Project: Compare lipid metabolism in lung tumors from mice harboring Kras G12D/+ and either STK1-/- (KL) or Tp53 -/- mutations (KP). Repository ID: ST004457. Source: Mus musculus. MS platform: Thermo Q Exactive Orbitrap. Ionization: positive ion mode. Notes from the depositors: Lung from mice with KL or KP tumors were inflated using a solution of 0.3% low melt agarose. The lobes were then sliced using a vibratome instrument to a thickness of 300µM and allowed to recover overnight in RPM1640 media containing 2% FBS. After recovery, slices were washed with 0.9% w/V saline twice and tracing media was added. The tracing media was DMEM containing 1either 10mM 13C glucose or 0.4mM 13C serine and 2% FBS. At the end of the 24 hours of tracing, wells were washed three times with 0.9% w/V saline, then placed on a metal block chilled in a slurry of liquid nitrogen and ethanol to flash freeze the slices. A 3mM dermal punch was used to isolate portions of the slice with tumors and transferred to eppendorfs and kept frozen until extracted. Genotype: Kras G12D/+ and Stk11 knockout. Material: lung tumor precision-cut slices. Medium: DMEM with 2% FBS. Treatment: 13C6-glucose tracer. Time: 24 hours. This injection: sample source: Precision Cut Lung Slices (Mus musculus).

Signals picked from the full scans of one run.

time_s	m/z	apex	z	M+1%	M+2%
88	350.016	1.2e6	1	10	-
90	260.116	1.4e6	-	-	-
92	358.255	1.2e6	-	-	-
95	432.694	3.8e6	-	-	-
95	372.738	3.4e6	-	-	-
95	370.741	1.7e6	-	-	-
95	256.821	5.3e6	-	-	-
95	430.697	4.0e6	-	-	-
95	254.824	3.8e6	-	-	-
95	258.818	2.8e6	-	-	-
95	314.779	2.3e6	-	-	-
95	548.611	2.3e6	-	-	-
95	338.051	1.9e6	-	-	-
95	316.776	1.5e6	-	-	-
95	312.782	1.4e6	-	-	-
97	490.652	3.1e6	-	-	-
97	374.735	2.8e6	-	-	-
97	434.691	2.0e6	-	-	-
97	546.614	1.7e6	-	-	-
97	492.649	1.7e6	-	-	-
97	273.121	1.7e6	1	15	-
97	428.700	1.6e6	-	-	-
97	608.566	1.5e6	-	-	-
97	268.104	1.2e6	-	-	-
97	604.572	1.1e6	-	-	-
97	488.655	2.9e6	-	-	-
97	606.569	1.7e6	-	-	-
97	550.608	1.6e6	-	-	-
98	454.741	1.3e6	-	-	-
99	398.779	1.3e6	-	-	-
99	396.782	1.8e6	-	-	-
99	642.792	1.6e6	-	-	-
99	536.744	1.4e6	-	-	-
100	418.830	2.5e6	-	-	-
100	360.871	1.6e6	-	-	-
100	480.782	1.1e6	-	-	-
100	420.827	3.2e6	-	-	-
100	280.865	1.9e6	-	-	-
100	478.785	1.6e6	-	-	-
101	524.878	3.0e6	-	-	-
101	560.789	1.9e6	-	-	-
101	422.824	1.6e6	-	-	-
101	277.975	2.5e6	-	-	-
101	278.868	1.9e6	-	-	-
101	362.868	1.5e6	-	-	-
101	618.747	1.3e6	-	-	-
101	304.910	1.2e6	-	-	-
101	700.750	1.1e6	-	-	-
102	502.830	2.4e6	-	-	-
102	584.833	2.3e6	-	-	-
102	688.884	2.2e6	-	-	-
102	632.922	2.0e6	1	18	-
102	500.833	1.8e6	-	-	-
102	302.912	1.8e6	-	-	-
102	444.871	4.5e6	1	7	30
102	326.957	2.5e6	-	-	-
102	608.878	2.3e6	-	-	-
102	606.881	2.3e6	-	-	-
102	582.836	1.8e6	-	-	-
102	746.842	1.3e6	-	-	-
103	442.874	4.6e6	-	-	-
103	548.922	4.5e6	-	-	-
103	630.925	3.3e6	-	-	-
103	526.875	3.0e6	1	11	30
103	550.919	2.8e6	-	-	-
103	666.836	1.9e6	-	-	-
103	690.881	1.8e6	1	15	33
103	724.795	1.5e6	1	14	67
103	748.839	1.3e6	-	-	-
103	466.919	7.5e6	1	9	64
103	386.913	3.1e6	1	7	-
103	664.839	1.6e6	1	15	-
103	460.845	1.3e6	-	-	-
104	574.963	1.8e6	-	-	-
104	458.848	1.2e6	-	-	-
104	572.967	6.5e6	-	-	-
104	384.916	4.4e6	-	-	-
104	712.928	2.3e6	-	-	-
105	490.963	1.1e7	1	11	-
105	654.970	3.7e6	1	17	-
105	714.925	1.5e6	-	-	-
106	408.960	1.1e7	1	9	-
107	260.928	9.1e6	-	-	-
107	736.973	2.5e6	-	-	-
107	482.893	2.1e6	-	-	-
108	424.934	2.5e6	-	-	-
108	300.079	1.3e6	1	22	-
108	282.099	1.3e6	-	-	-
108	302.019	9.1e6	1	5	-
108	398.126	1.5e6	-	-	-
108	400.890	1.2e6	-	-	-
108	564.896	1.2e6	-	-	-
109	262.925	3.6e6	-	-	-
109	410.957	3.4e6	-	-	-
109	492.960	3.3e6	-	-	-
109	317.993	1.6e6	-	-	-
109	254.983	1.4e6	-	-	-
109	281.095	6.8e6	1	9	-
109	297.069	4.1e6	1	13	-
110	362.095	1.2e7	1	11	-
110	381.079	1.5e6	-	-	-
110	548.029	1.3e6	-	-	-
110	656.966	1.2e6	-	-	-
110	284.105	2.1e6	-	-	-
110	276.902	1.5e6	-	-	-
110	301.035	1.3e6	-	-	-
110	466.025	1.3e6	-	-	-
110	484.890	1.3e6	-	-	-
110	448.143	1.2e6	-	-	-
111	365.105	7.6e6	1	9	-
111	526.102	1.5e6	-	-	-
111	395.116	3.3e6	1	12	-
111	537.195	3.1e6	-	-	-
111	506.938	2.4e6	1	12	-
111	326.056	1.9e6	-	-	-
111	305.084	1.7e6	-	-	-
112	444.098	1.7e6	1	14	-
112	298.064	3.3e6	-	-	-
112	301.074	1.6e6	-	-	-
112	394.132	1.3e6	-	-	-
112	433.169	1.2e6	-	-	-
113	302.074	3.3e6	-	-	-
113	588.941	1.4e6	-	-	-
114	378.069	2.1e6	-	-	-
114	540.205	2.8e6	-	-	-
114	340.072	2.4e6	-	-	-
115	597.011	8.5e6	-	-	-
116	598.014	1.3e6	1	28	-
116	384.077	1.3e6	-	-	-
117	284.993	2.1e6	1	24	-
117	612.985	1.6e6	1	16	-
118	516.011	2.5e6	1	24	-
119	351.002	1.0e7	-	-	-
119	434.008	2.8e6	-	-	-
120	679.014	3.4e6	-	-	-
121	374.963	1.1e6	-	-	-
121	366.976	3.0e6	-	-	-
121	390.994	1.9e6	-	-	-
122	448.979	4.6e6	1	10	-
122	292.960	3.4e6	1	6	-
123	530.982	3.0e6	-	-	-
123	531.003	2.4e6	1	18	-
123	456.966	1.4e6	1	11	-
123	538.969	1.3e6	1	15	-
123	613.006	1.3e6	1	27	-
123	284.972	1.2e7	-	-	-
124	449.000	1.3e6	-	-	-
169	344.985	1.3e6	-	-	-
209	289.251	3.3e6	-	-	-
209	291.258	2.8e6	1	11	-
209	287.245	1.6e6	-	-	-
237	266.173	1.8e6	-	-	-
261	407.241	1.3e6	1	21	-
261	375.214	8.6e6	1	23	2
261	317.211	5.8e6	1	22	2
261	353.232	5.3e6	1	21	-
261	335.222	5.1e6	1	22	2
261	370.259	1.6e6	1	22	-
261	391.188	1.5e6	1	21	8
262	299.201	2.7e6	1	20	-
273	268.189	1.4e6	1	12	-
280	317.211	1.6e6	1	21	-
286	378.213	2.3e6	1	17	-
289	282.204	1.1e7	1	15	1
290	362.218	1.9e6	1	17	-
296	250.178	1.2e6	1	21	-
297	516.209	3.2e6	1	26	3
298	343.188	1.6e6	1	14	-
300	449.149	2.3e6	1	20	-
301	466.176	1.6e6	1	18	-
303	404.207	3.4e6	1	25	3
303	409.162	3.2e6	1	26	3
303	446.229	1.8e6	1	24	-
303	425.136	1.5e6	1	25	7
304	378.213	8.7e6	1	18	2
304	383.168	1.2e6	1	16	-
308	300.290	2.2e6	1	20	-
313	263.201	1.3e7	1	19	1
313	303.193	6.3e6	1	18	2
313	327.008	1.9e6	-	-	-
313	313.238	1.8e6	1	16	-
314	329.005	1.8e6	1	10	32
320	302.306	2.8e6	1	20	4
327	433.332	2.4e6	1	28	-
331	317.248	1.1e6	1	21	-
332	431.316	2.0e6	1	28	4
334	463.165	1.3e6	1	19	-
335	344.280	3.8e6	1	21	3
336	319.224	1.2e7	1	20	1
336	690.500	1.1e6	1	35	8
336	409.175	1.7e6	1	19	-
336	446.241	1.3e6	1	22	-
337	387.193	1.2e7	1	20	2
337	381.251	1.6e6	1	19	7
337	402.344	1.2e6	1	20	-
338	646.474	1.5e6	1	30	9
339	376.306	1.8e6	1	22	-
339	311.126	2.4e6	1	12	5
339	685.584	1.8e6	1	42	7
339	291.232	1.4e6	1	18	9
